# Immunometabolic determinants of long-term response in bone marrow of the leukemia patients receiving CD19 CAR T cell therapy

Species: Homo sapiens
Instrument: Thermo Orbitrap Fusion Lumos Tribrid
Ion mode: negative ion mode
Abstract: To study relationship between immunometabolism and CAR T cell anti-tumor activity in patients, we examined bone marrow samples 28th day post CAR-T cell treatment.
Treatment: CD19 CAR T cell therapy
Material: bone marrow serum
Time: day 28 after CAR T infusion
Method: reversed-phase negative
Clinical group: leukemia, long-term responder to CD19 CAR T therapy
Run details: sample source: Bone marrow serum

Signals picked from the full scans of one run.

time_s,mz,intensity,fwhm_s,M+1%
708,423.3850,4.6e5,2,-
708,451.3796,4.0e5,6,-
708,599.0153,3.0e5,4,-
708,421.0295,2.8e5,9,-
708,423.0269,2.8e5,6,-
708,531.0468,2.4e5,6,-
709,515.4107,5.1e5,3,-
709,589.0128,3.3e5,14,-
709,135.0063,2.8e5,4,-
709,522.4246,3.6e5,6,-
709,307.0189,3.4e5,14,-
709,639.0290,2.9e5,5,-
709,553.0318,2.3e5,3,-
710,539.4320,5.8e5,5,-
710,188.9979,4.8e5,72,-
710,496.9870,2.8e5,4,-
712,317.0231,2.6e5,5,-
712,467.3744,5.8e5,2,-
712,536.9996,2.9e5,11,-
712,130.9290,2.3e5,4,-
713,521.4211,8.9e5,26,-
713,517.3883,4.5e5,8,-
713,285.0164,3.0e5,14,-
713,515.0338,2.6e5,4,-
714,572.9990,2.5e5,4,-
714,463.0399,3.8e5,6,-
714,591.0485,2.8e5,8,-
714,545.0435,2.6e5,7,-
715,221.0041,2.8e5,15,-
715,593.0253,4.2e5,7,-
715,637.0335,4.0e5,6,-
715,625.0126,3.8e5,5,-
715,547.4369,3.7e5,15,-
715,581.0447,3.6e5,14,-
715,128.9285,3.5e5,42,-
715,647.0153,3.2e5,16,-
715,441.0364,2.9e5,6,-
715,521.0438,2.8e5,12,-
715,132.8678,2.7e5,7,-
716,134.8946,1.1e6,4,-
716,591.0099,3.9e5,38,-
716,693.0371,3.3e5,3,-
716,215.0924,3.2e5,19,-
716,641.0461,2.9e5,5,-
716,575.0353,2.9e5,11,-
716,465.0549,2.8e5,11,-
716,562.9957,2.4e5,7,-
716,322.9941,1.0e6,135,-
716,623.0170,3.3e5,4,-
716,504.9932,3.3e5,9,-
716,575.0535,3.2e5,3,-
716,573.0382,3.1e5,14,-
716,553.0319,3.1e5,16,-
716,677.0258,3.0e5,9,-
716,423.0269,2.8e5,11,-
717,376.9856,1.0e6,110,-
717,557.4575,8.3e5,7,36
717,236.9959,5.1e5,31,-
717,523.0404,4.4e5,70,-
717,391.0201,4.1e5,62,-
717,547.0585,3.8e5,14,-
717,651.0270,3.8e5,10,-
717,571.0412,3.3e5,10,-
717,162.9824,3.1e5,9,-
717,531.0467,2.9e5,7,-
717,243.0061,2.8e5,19,-
717,132.9907,2.7e5,16,-
717,486.9835,2.6e5,6,-
718,605.0267,3.9e5,9,-
719,157.0507,2.6e5,12,-
719,569.0053,3.0e5,10,-
719,277.0101,2.3e5,9,-
720,397.3688,9.1e5,3,-
720,503.4107,4.8e5,14,-
720,477.3950,2.9e5,3,-
722,131.0350,2.9e5,25,-
722,802.5605,2.7e5,7,-
722,132.8678,2.6e5,5,-
722,465.0369,2.2e5,4,-
723,693.0366,3.2e5,5,-
723,671.0353,2.9e5,17,-
723,463.0398,2.6e5,4,-
723,185.0030,2.6e5,18,-
724,605.0268,4.0e5,5,-
724,529.4263,3.3e5,2,-
724,296.9802,2.8e5,9,-
724,637.0118,2.5e5,3,-
727,577.4835,6.7e5,56,-
727,304.9849,6.6e5,78,-
727,555.4418,6.6e5,8,-
727,493.3900,5.8e5,2,-
727,675.0459,3.3e5,8,-
727,599.0151,3.2e5,4,-
727,286.9761,3.2e5,16,-
727,285.0165,2.7e5,18,-
727,375.0260,2.5e5,4,-
728,416.9809,2.9e5,10,-
728,637.0114,2.9e5,5,-
728,246.9816,4.8e5,78,-
728,679.0214,3.2e5,4,-
728,322.9772,2.8e5,18,-
729,463.0399,3.1e5,11,-
731,587.0362,2.8e5,7,-
731,277.0101,2.4e5,7,-
731,176.9979,1.1e6,111,-
731,591.4634,3.3e5,2,-
731,575.0537,3.0e5,16,-
731,472.9870,2.6e5,7,-
731,224.9983,2.5e5,5,-
731,216.9894,2.3e5,10,-
731,591.0483,2.3e5,5,-
731,174.9988,2.3e5,10,-
732,258.9814,3.9e5,58,-
732,659.0362,3.7e5,31,-
732,456.0174,3.1e5,8,-
732,691.0424,3.0e5,12,-
732,553.0319,2.9e5,5,-
732,462.9843,2.8e5,5,-
732,649.0320,2.7e5,11,-
732,525.0375,2.5e5,5,-
732,474.9837,2.2e5,4,-
732,574.4561,3.9e5,5,-
732,635.0162,3.2e5,12,-
732,401.0420,2.8e5,6,-
732,423.0268,2.8e5,14,-
732,441.0364,2.8e5,13,-
732,573.0380,2.8e5,11,-
732,625.0501,2.7e5,7,-
732,493.0496,2.4e5,4,-
732,521.0434,2.3e5,5,-
733,504.9934,3.1e5,15,-
733,307.0190,2.9e5,17,-
733,515.0337,2.7e5,9,-
733,547.0587,2.7e5,7,-
733,545.0435,2.4e5,10,-
733,196.9844,2.4e5,5,-
734,549.4527,5.1e5,29,-
734,529.4264,3.6e5,8,-
734,571.0413,2.9e5,15,-
736,579.0088,3.8e5,15,-
736,310.8386,3.2e5,8,-
736,637.0338,2.9e5,4,-
736,243.0060,2.1e5,5,-
736,503.0338,2.1e5,3,-
737,375.0260,2.4e5,4,-
738,551.4680,4.4e5,17,-
738,637.0113,2.5e5,7,-
739,277.1443,1.0e6,6,-
739,623.0168,3.3e5,12,-
740,342.9827,7.8e5,34,-
740,599.0155,3.1e5,9,-
740,508.9866,2.4e5,7,-
740,576.4717,5.2e5,29,-
740,503.4107,3.2e5,12,-
740,561.4889,2.9e5,7,-
740,417.0366,2.5e5,3,-
741,495.4423,3.2e5,3,-
742,215.0923,2.7e5,10,-
743,625.0501,2.8e5,5,-
744,178.2960,4.4e5,7,-
744,319.0192,3.0e5,17,-
744,573.0384,2.8e5,4,-
745,229.0095,3.6e5,55,-
745,595.0022,3.0e5,4,-
745,417.0365,2.9e5,4,-
745,428.9808,2.9e5,8,-
745,562.9957,2.6e5,13,-
746,623.0169,3.7e5,4,-
747,384.9927,1.1e6,110,-
747,286.9761,8.0e5,9,-
747,552.9931,3.0e5,3,-
747,159.0663,2.6e5,4,-
747,547.0588,3.3e5,11,-
748,409.0299,3.6e5,14,-
748,363.0262,3.0e5,12,-
748,310.9774,5.9e5,7,-
748,224.9968,3.8e5,54,-
748,212.9976,3.3e5,50,-
749,573.0381,3.7e5,8,-
749,334.9772,3.4e5,18,-
749,503.0339,3.4e5,5,-
749,579.4992,3.4e5,12,-
749,308.9787,3.1e5,5,-
749,561.4889,3.1e5,3,-
749,525.0373,3.1e5,15,-
749,132.9907,3.0e5,9,-
750,581.0448,3.5e5,11,-
750,411.3849,3.4e5,2,-
750,463.0400,2.9e5,9,-
751,328.9855,4.7e5,72,-
751,531.0467,3.6e5,30,-
751,131.0350,2.8e5,8,-
753,372.9742,2.9e5,26,-
754,581.5263,4.4e5,6,-
754,223.0199,3.3e5,4,-
754,340.9848,7.3e5,65,-
754,579.4396,7.1e5,4,-
755,369.0353,3.2e5,8,-
756,320.9792,4.1e5,23,-
756,421.0294,3.2e5,7,-
756,367.1584,1.0e6,7,-
756,330.9819,4.8e5,26,-
757,375.0069,7.7e5,139,-
757,597.0562,3.8e5,20,-
757,394.9952,9.4e5,56,-
757,398.9895,8.5e5,66,-
757,162.9988,5.1e5,33,-
757,370.9778,4.9e5,24,-
757,631.0419,4.8e5,18,-
757,489.0373,4.5e5,14,-
757,623.0350,4.0e5,5,-
757,574.9964,3.7e5,12,-
757,516.0183,3.5e5,13,-
757,553.0320,3.4e5,19,-
758,485.0051,1.2e6,33,-
758,413.0051,1.2e6,137,-
758,437.0049,1.0e6,54,-
758,350.9889,9.4e5,78,-
758,419.0140,8.3e5,78,-
758,549.0379,7.3e5,34,-
758,242.9874,5.0e5,56,-
758,525.0374,4.0e5,4,-
758,571.0414,3.9e5,17,-
758,380.9977,1.2e6,75,-
758,415.0022,1.2e6,111,-
758,454.9960,9.0e5,37,-
758,719.0375,5.9e5,10,-
758,216.9895,4.3e5,4,-
758,669.0415,3.9e5,7,-
760,593.0256,4.4e5,9,-
760,587.0364,4.1e5,8,-
760,461.0059,1.2e6,72,-
760,447.0087,1.2e6,50,-
760,457.0116,1.1e6,38,-
760,382.9953,1.1e6,76,-
760,436.9869,1.1e6,54,-
760,517.0309,1.0e6,38,-
760,459.0092,9.9e5,35,-
760,396.9923,9.8e5,77,-
760,425.0051,9.5e5,35,-
760,509.0242,9.5e5,37,-
760,372.9913,9.0e5,76,-
760,486.9837,8.9e5,20,-
760,420.9928,8.7e5,65,-
760,446.9903,8.6e5,36,-
760,338.9885,8.4e5,62,-
760,348.9917,8.2e5,126,-
760,539.0159,8.0e5,33,-
760,326.9887,7.8e5,236,-
760,489.0181,7.7e5,40,-
760,360.9916,7.6e5,78,-
760,404.9807,7.4e5,37,-
760,146.9875,6.7e5,78,-
760,364.9854,5.9e5,78,-
760,366.9827,5.8e5,35,-
760,388.9859,5.8e5,79,-
760,625.0506,5.1e5,8,-
760,154.9926,4.9e5,91,-
760,236.9793,4.9e5,69,-
760,598.9973,4.8e5,7,-
760,472.9870,4.6e5,26,-
760,464.9806,4.5e5,41,-
760,707.0500,4.2e5,13,-
760,542.9905,4.2e5,11,-
760,205.0092,3.5e5,4,-
761,525.0186,1.2e6,33,-
761,445.0116,1.2e6,76,-
761,428.9993,1.1e6,78,-
761,404.9986,9.8e5,51,-
761,479.0151,9.8e5,40,-
761,476.9997,9.8e5,38,-
761,276.9914,9.4e5,111,-
761,392.9982,9.2e5,77,-
761,499.0210,9.2e5,55,-
761,402.9841,8.6e5,33,-
761,615.0460,8.4e5,19,-
761,400.9866,8.2e5,30,-
761,599.0355,7.9e5,23,-
761,352.9860,7.8e5,77,-
761,593.0445,7.2e5,32,-
761,230.9880,5.6e5,78,-
761,204.9893,5.6e5,78,-
761,621.0389,5.5e5,15,-
761,394.9770,5.1e5,22,-
761,399.2214,5.0e5,7,-
761,476.9804,4.6e5,10,-
761,637.0346,4.5e5,15,-
761,212.9976,4.0e5,9,-
761,511.0027,1.3e6,31,-
761,464.9993,1.2e6,37,-
761,426.9836,9.2e5,28,-
761,639.0295,8.2e5,24,-
761,647.0514,5.9e5,24,-
761,581.0449,4.9e5,16,-
761,356.9792,4.1e5,69,-
761,443.0336,4.0e5,64,-
761,591.0488,3.8e5,7,-
761,629.0616,3.4e5,4,-
762,493.0121,1.2e6,39,-
762,583.0399,1.1e6,30,-
762,561.0373,1.1e6,48,-
762,559.0214,9.8e5,30,-
762,589.0322,7.2e5,37,-
762,494.9905,6.7e5,29,-
762,232.9844,5.8e5,56,-
762,454.9774,5.0e5,28,-
762,294.9825,4.6e5,66,-
762,576.9935,4.4e5,5,-
763,478.9965,1.1e6,37,-
763,326.1879,9.2e5,15,-
763,134.8946,7.1e5,9,-
763,244.9851,6.9e5,73,-
763,390.9826,5.8e5,32,-
763,759.0292,5.4e5,4,-
763,691.0430,5.3e5,16,-
763,655.0243,4.7e5,23,-
763,566.9904,4.6e5,6,-
763,575.0356,3.9e5,4,-
763,653.0445,3.8e5,5,-
763,595.4952,1.3e6,7,39
763,552.9931,4.4e5,13,-
763,229.0095,3.9e5,7,-
765,433.0299,3.6e5,69,-
766,429.0368,3.9e5,8,-
766,557.0252,9.3e5,32,-
766,541.0312,7.5e5,39,-
766,378.9827,6.1e5,36,-
766,438.9835,5.6e5,29,-
766,142.9925,5.3e5,90,-
766,621.0390,4.9e5,10,-
766,579.4994,4.0e5,16,-
767,495.0086,1.3e6,39,-
767,128.9968,4.4e5,72,-
767,265.0104,4.3e5,6,-
767,190.9936,4.7e5,91,-
767,573.0383,4.0e5,10,-
768,170.9875,1.1e6,78,-
768,316.9855,6.6e5,77,-
768,309.1742,6.5e5,5,-
768,133.9236,4.1e5,9,-
769,543.0094,1.2e6,32,-
769,228.9902,5.4e5,79,-
769,469.0114,1.0e6,40,-
769,609.0187,8.2e5,18,-
769,206.9884,4.3e5,89,-
769,553.0318,4.3e5,8,-
770,144.9918,1.3e6,109,-
770,497.0058,1.2e6,37,-
770,452.9989,1.1e6,55,-
770,517.0116,1.0e6,35,-
770,581.0254,7.1e5,32,-
770,599.0159,6.6e5,23,-
770,595.0022,6.4e5,24,-
770,753.0364,4.7e5,10,-
770,428.9807,4.5e5,23,-
771,613.0135,1.3e6,11,-
771,611.0345,1.2e6,33,-
771,518.9900,1.0e6,22,-
771,589.0129,7.3e5,24,-
771,392.9803,7.2e5,17,-
771,697.0464,7.1e5,9,-
771,530.9898,7.0e5,25,-
771,474.9840,6.5e5,32,-
771,751.0434,5.6e5,3,-
771,719.0389,5.5e5,7,-
771,567.0282,1.1e6,28,-
771,424.9871,9.9e5,24,-
771,511.0213,9.0e5,31,-
771,567.0085,8.7e5,22,-
771,643.0408,8.1e5,26,-
771,562.9958,7.3e5,23,-
771,208.9843,4.5e5,75,-
772,509.0061,1.0e6,33,-
772,480.9929,1.0e6,31,-
772,475.0022,1.0e6,34,-
772,683.0326,9.0e5,11,-
772,501.0183,8.3e5,36,-
772,551.0155,8.1e5,11,-
772,671.0360,8.0e5,19,-
772,731.0365,7.3e5,6,-
772,410.9898,7.1e5,37,-
772,675.0102,6.9e5,13,-
772,498.9836,6.6e5,25,-
772,412.9868,6.3e5,40,-
772,504.9933,6.2e5,31,-
772,681.0382,6.1e5,17,-
772,593.0258,5.8e5,4,-
772,465.3047,5.3e5,31,-
772,462.9843,5.2e5,26,-
772,755.0191,4.4e5,5,-
772,503.0342,4.2e5,5,-
772,659.0369,1.1e6,5,-
772,711.0269,1.1e6,10,-
772,538.9967,1.1e6,25,-
772,577.0119,9.6e5,26,-
772,665.0420,9.2e5,12,-
772,547.0027,9.2e5,22,-
772,657.0197,8.9e5,19,-
772,496.9871,8.9e5,11,-
772,524.9995,8.4e5,25,-
